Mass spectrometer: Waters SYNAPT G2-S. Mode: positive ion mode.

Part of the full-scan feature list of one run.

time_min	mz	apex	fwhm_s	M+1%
0.30	665.4139	4.2e2	29	-
0.39	734.5321	5.4e2	37	-
0.39	298.3457	4.6e2	32	-
0.44	410.1842	6.2e2	45	-
0.44	459.2740	4.5e2	29	-
0.52	829.6540	1.1e3	20	-
0.52	395.1666	7.9e2	44	-
0.52	818.6761	6.0e2	32	-
0.52	370.3851	3.1e2	29	-
0.58	814.6255	6.9e2	25	-
0.58	401.2699	5.4e2	45	-
0.58	753.4734	5.0e2	32	-
0.58	345.1382	4.7e2	25	-
0.58	340.3930	4.6e2	33	-
0.58	170.0958	4.4e2	32	-
0.64	845.7090	7.3e2	36	-
0.64	278.9526	3.5e2	49	-
0.64	158.9787	2.7e2	29	-
0.72	837.6106	4.7e2	33	-
0.72	323.1942	4.5e2	37	-
0.72	294.9302	4.5e2	45	-
0.72	410.1884	4.4e2	32	-
0.72	790.6368	4.3e2	25	-
0.72	371.0620	4.1e2	57	-
0.72	808.7362	4.1e2	40	-
0.72	732.5463	3.9e2	45	-
0.72	840.6486	2.6e2	29	-
0.78	745.5409	6.4e2	41	61
0.78	614.1701	5.3e2	33	-
0.78	334.6920	4.6e2	32	-
0.78	383.2516	4.5e2	20	-
0.78	454.6019	3.7e2	24	-
0.78	761.3944	3.3e2	25	-
0.78	379.1927	3.3e2	32	-
0.78	400.9825	2.8e2	37	-
0.86	541.2556	1.1e3	90	-
0.86	309.2191	8.3e2	32	-
0.86	732.5363	5.8e2	40	-
0.86	124.0866	4.8e2	29	-
0.86	287.7786	4.3e2	36	-
0.86	325.2110	3.9e2	29	-
0.86	371.3261	3.8e2	37	-
0.86	527.2429	3.6e2	29	-
0.86	705.5025	3.5e2	36	-
0.86	633.1071	3.2e2	20	-
0.86	753.2292	3.0e2	29	-
0.92	783.1403	5.8e2	49	-
0.92	366.1577	5.6e2	40	-
0.92	399.2538	5.1e2	32	-
0.92	717.5093	3.2e2	29	-
1.00	832.6736	8.2e2	15	-
1.00	144.9266	4.9e2	25	-
1.00	170.1370	3.9e2	15	-
1.00	761.5592	3.5e2	32	-
1.00	481.6215	3.2e2	52	-
1.06	437.3115	8.0e2	24	-
1.06	805.4207	4.9e2	33	-
1.06	271.1524	4.7e2	32	-
1.12	538.1640	1.1e3	29	-
1.12	465.3441	7.5e2	37	-
1.12	473.3503	5.3e2	32	-
1.12	210.1827	5.0e2	29	-
1.20	251.0461	1.3e3	12	-
1.20	503.0966	5.8e2	63	-
1.26	500.1535	1.4e3	25	-
1.26	441.2955	1.2e3	41	-
1.26	210.1847	8.4e2	208	-
1.34	429.2942	1.3e3	17	-
1.34	281.0990	1.1e3	32	-
1.34	437.2007	8.5e2	34	-
1.34	342.0170	8.1e2	201	-
1.40	787.5893	9.0e2	79	-
1.40	810.5473	8.7e2	29	-
1.40	212.1653	5.0e2	37	-
1.48	837.5849	6.8e2	41	-
1.54	347.1753	7.0e2	29	-
1.60	457.2672	8.3e2	20	-
1.60	374.3412	7.9e2	229	-
1.60	362.3678	7.6e2	16	-
1.60	369.4267	7.2e2	29	-
1.60	320.7148	5.5e2	16	-
1.68	613.1864	9.9e2	29	-
1.68	138.0915	8.0e2	32	-
1.68	837.2253	6.8e2	25	-
1.68	307.2005	5.3e2	111	-
1.68	549.4840	5.0e2	25	-
1.68	640.5827	4.3e2	32	-
1.68	101.9497	4.0e2	24	-
1.74	811.5904	7.5e2	79	-
1.74	707.1377	5.3e2	29	-
1.74	827.6404	5.2e2	62	-
1.82	786.5970	1.3e3	58	-
1.82	527.2385	1.0e3	29	-
1.82	311.2033	9.7e2	22	-
1.82	136.9403	7.6e2	207	-
1.82	175.1450	6.5e2	37	-
1.82	441.3181	6.2e2	33	-
1.82	709.4472	5.1e2	66	-
1.82	126.0217	5.0e2	22	-
1.88	170.1652	1.1e3	91	-
